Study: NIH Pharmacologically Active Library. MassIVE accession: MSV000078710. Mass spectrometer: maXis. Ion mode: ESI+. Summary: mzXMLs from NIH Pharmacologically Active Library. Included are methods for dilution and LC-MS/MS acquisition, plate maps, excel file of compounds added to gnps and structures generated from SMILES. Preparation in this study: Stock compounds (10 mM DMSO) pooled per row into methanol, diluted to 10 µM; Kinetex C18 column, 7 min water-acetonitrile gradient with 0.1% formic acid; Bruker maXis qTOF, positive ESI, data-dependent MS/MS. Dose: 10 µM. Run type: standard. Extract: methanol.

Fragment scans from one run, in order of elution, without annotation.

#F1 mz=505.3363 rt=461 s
80.025 24
125.055 21
127.035 20
133.104 32
135.110 26
184.881 20
201.170 21
202.125 28
235.051 48
236.043 25
241.103 22
287.140 24
292.116 21
313.203 22
347.177 22
368.408 23
391.203 25
465.402 24
487.259 26
502.387 28
502.445 21
505.332 100

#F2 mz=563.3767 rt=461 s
117.087 20
210.120 16
213.117 16
257.093 20
275.104 32
276.115 16
288.210 16
292.133 17
353.203 20
369.205 17
379.101 16
399.190 16
438.353 17
485.197 25
505.332 16
523.409 16
525.302 57
526.311 16
541.388 19
561.351 16
561.391 17
563.373 100

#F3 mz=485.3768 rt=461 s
123.115 14
133.104 13
145.104 16
173.094 28
187.115 13
197.111 13
205.158 16
210.129 13
213.870 17
243.004 14
253.734 14
291.256 13
291.823 15
424.238 13
432.369 17
447.281 17
466.451 14
480.670 13
482.753 13
483.348 23
483.431 16
485.379 100

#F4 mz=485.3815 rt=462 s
119.083 14
124.962 14
137.144 15
139.146 14
161.124 13
162.086 14
165.164 14
189.159 15
219.197 14
222.228 13
224.101 19
225.166 15
296.219 16
306.818 13
312.319 13
314.218 18
348.235 14
357.315 14
359.240 14
483.356 32
483.393 16
485.376 100

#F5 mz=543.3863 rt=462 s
142.940 11
159.117 11
206.155 9
219.215 11
227.184 11
247.236 11
271.173 9
281.739 9
328.255 12
341.276 15
346.821 10
362.234 12
415.210 9
457.331 9
462.774 10
464.317 10
485.377 9
496.299 12
503.331 11
540.532 9
541.447 11
543.385 100

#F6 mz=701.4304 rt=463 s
155.056 20
156.056 24
158.954 21
185.108 22
219.212 24
226.957 28
232.163 25
243.122 20
313.739 27
324.182 20
419.023 22
431.389 22
443.171 25
486.364 24
623.395 22
645.369 32
697.791 27
697.907 28
698.414 41
699.451 51
699.465 91
701.430 100

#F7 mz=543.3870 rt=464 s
100.073 15
107.085 15
109.096 19
127.071 14
129.989 13
133.098 14
142.871 13
163.149 13
175.158 18
206.097 18
268.133 18
289.242 19
351.209 13
376.158 14
502.316 16
523.287 14
530.239 14
540.324 15
540.400 13
541.438 19
541.854 18
543.383 100

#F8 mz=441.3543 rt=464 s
44.965 19
96.089 16
97.095 15
109.098 16
132.080 20
141.093 16
145.097 17
173.058 15
174.096 22
175.074 15
193.149 14
197.106 14
218.126 16
225.074 15
236.132 15
274.167 22
286.941 14
392.967 18
428.228 16
438.270 18
439.325 20
441.357 100

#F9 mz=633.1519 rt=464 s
134.098 14
149.026 13
149.127 13
163.134 13
166.145 14
185.114 13
186.092 16
225.055 13
226.042 17
243.135 13
287.140 13
298.305 36
347.778 13
357.056 13
359.210 14
451.054 14
519.406 13
559.506 17
630.352 14
631.408 16
631.450 23
633.148 100

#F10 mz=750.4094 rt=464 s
146.908 22
157.107 18
158.154 15
253.088 16
314.808 16
315.073 16
322.125 16
333.163 17
347.207 18
380.758 20
385.215 16
388.208 16
444.421 18
453.254 17
497.266 17
523.232 16
693.347 23
696.355 16
709.377 100
710.371 77
711.374 28
712.384 68

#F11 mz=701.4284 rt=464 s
163.073 30
213.137 30
247.111 30
289.824 29
316.134 28
344.095 35
355.078 30
359.033 33
362.299 32
370.842 28
422.244 30
439.008 36
460.354 32
468.409 30
500.805 30
582.519 33
633.137 29
645.367 41
663.928 38
698.980 31
699.413 97
701.428 100

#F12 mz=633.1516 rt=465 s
119.051 8
156.044 8
164.155 10
170.096 8
175.143 9
225.042 19
259.114 9
269.001 10
283.038 13
286.011 9
299.065 15
301.064 13
321.196 9
326.134 8
327.966 8
352.987 8
357.066 18
358.069 9
595.477 10
631.396 33
631.441 28
633.151 100

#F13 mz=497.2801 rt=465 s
141.166 45
158.964 45
172.861 38
184.889 33
201.164 37
203.185 33
208.832 43
228.138 41
256.137 35
274.252 33
275.249 37
276.085 33
297.134 34
369.196 34
440.435 36
441.205 44
441.317 34
463.391 34
479.998 38
495.332 60
495.417 51
497.276 100

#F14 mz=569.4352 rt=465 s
111.113 25
112.883 27
133.102 26
142.071 25
142.111 25
157.102 45
219.177 44
236.058 25
248.132 26
250.136 26
251.139 48
252.149 39
306.198 27
307.205 67
358.241 26
359.274 26
363.266 77
364.272 61
526.402 26
567.374 64
567.457 34
569.435 100

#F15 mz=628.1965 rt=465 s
146.985 21
147.065 25
182.184 21
207.029 43
223.060 55
224.064 32
225.044 76
226.049 20
227.041 25
266.997 77
267.989 30
281.054 31
285.009 33
286.014 36
299.063 73
301.066 23
341.016 41
355.070 100
356.066 26
357.058 29
359.033 31
625.398 21

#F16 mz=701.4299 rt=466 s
95.927 17
144.075 15
149.099 14
177.116 14
209.152 14
234.075 14
235.169 14
255.192 13
255.984 14
311.293 15
327.069 15
362.306 14
409.757 15
474.212 14
628.065 13
635.138 13
645.378 34
646.366 28
655.416 16
699.405 23
699.486 20
701.424 100

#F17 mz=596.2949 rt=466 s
122.096 5
125.098 6
137.993 5
155.063 5
219.162 4
223.137 4
253.890 5
263.887 5
266.997 4
292.115 5
299.055 5
368.974 5
375.343 4
497.264 11
498.270 7
508.975 4
525.392 5
548.865 4
567.931 4
576.033 5
585.327 4
596.290 100

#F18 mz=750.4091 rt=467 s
107.966 15
175.952 15
191.108 16
284.831 14
351.149 14
388.192 13
432.137 20
489.287 18
492.073 17
531.647 15
533.328 13
537.316 16
648.084 14
663.440 13
693.353 36
696.398 16
709.380 100
709.835 13
710.382 65
711.374 88
712.388 25
747.511 14

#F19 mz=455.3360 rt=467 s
105.069 26
121.098 22
135.117 36
163.108 21
175.077 31
177.166 24
178.129 22
184.897 28
209.183 21
257.294 21
276.055 26
282.197 24
282.220 21
291.113 26
324.203 32
357.258 33
369.203 23
372.038 33
372.273 26
413.284 34
430.793 35
455.335 100

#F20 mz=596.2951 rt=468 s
100.027 3
122.005 4
144.097 2
155.071 2
156.007 2
202.111 2
255.214 2
292.330 2
297.161 2
309.115 4
316.257 3
383.781 2
403.116 2
424.262 2
441.211 3
462.663 2
497.277 7
498.271 4
503.034 2
575.421 2
593.882 3
596.292 100

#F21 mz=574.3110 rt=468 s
100.023 38
116.016 100
124.124 25
147.115 81
203.106 25
204.102 27
219.141 39
256.038 25
256.169 24
259.166 26
287.117 25
291.111 40
299.053 37
347.180 44
361.138 31
389.134 25
435.395 32
445.194 50
487.200 31
537.308 94
543.256 43
572.487 36

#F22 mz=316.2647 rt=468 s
105.066 12
114.004 11
119.076 12
133.070 12
147.113 12
149.116 11
156.012 15
161.091 12
168.997 12
174.095 23
182.098 13
200.157 14
223.036 12
230.157 36
231.159 21
260.052 25
263.968 15
265.996 16
300.229 50
301.239 36
314.183 12
316.261 100

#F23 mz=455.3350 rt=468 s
88.876 15
120.084 14
123.082 18
129.988 18
130.082 16
135.117 16
150.952 18
151.146 20
186.889 15
190.010 15
238.127 16
284.811 14
299.224 14
299.265 16
333.224 15
343.176 15
384.284 21
391.017 15
413.233 18
435.308 17
452.399 15
455.334 100

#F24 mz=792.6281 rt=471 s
129.146 25
154.074 19
172.793 18
219.173 100
225.056 15
226.948 22
241.072 21
265.964 16
278.216 19
336.276 17
350.005 19
363.273 16
363.315 19
372.000 19
475.309 27
475.392 22
493.337 20
569.443 50
570.443 17
638.091 16
701.424 27
790.553 18

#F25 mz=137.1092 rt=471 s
56.914 39
120.078 33
121.077 27
122.094 100

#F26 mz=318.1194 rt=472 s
53.018 9
106.045 6
107.044 10
119.085 6
146.072 6
174.088 6
196.076 11
204.816 6
217.037 9
228.024 7
238.124 10
248.201 7
262.215 6
286.218 7
287.221 10
287.747 7
300.232 84
301.237 38
302.238 8
315.249 6
316.116 8
316.264 100

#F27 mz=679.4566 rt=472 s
148.917 20
220.969 18
351.239 22
380.125 20
383.134 42
390.466 19
438.149 20
439.198 68
440.204 26
495.262 100
496.275 29
513.210 19
551.322 79
552.319 32
553.318 31
567.031 18
607.386 45
608.393 20
655.447 18
677.116 23
677.446 30
679.460 95

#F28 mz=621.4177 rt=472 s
120.084 19
135.121 21
159.099 22
219.171 20
255.278 22
293.168 16
309.337 16
313.115 16
330.853 22
395.136 18
429.295 16
453.343 16
464.300 17
474.407 16
511.268 16
538.396 16
561.348 19
575.379 20
619.387 23
619.453 33
619.508 20
621.416 100

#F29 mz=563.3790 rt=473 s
123.115 32
157.987 27
184.005 33
184.883 34
209.172 28
235.051 33
271.170 35
320.216 27
327.174 32
347.163 28
348.197 32
415.137 33
519.385 28
523.391 36
524.398 28
525.396 46
543.437 29
552.209 30
560.518 27
561.373 38
561.406 86
563.375 100

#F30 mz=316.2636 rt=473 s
117.050 5
148.112 5
165.143 5
174.095 7
175.093 5
193.072 5
200.225 5
216.132 7
217.025 7
230.156 6
231.152 8
237.756 5
245.180 8
258.199 5
262.066 5
269.893 6
285.203 4
286.217 15
299.231 5
300.230 43
301.238 21
316.261 100
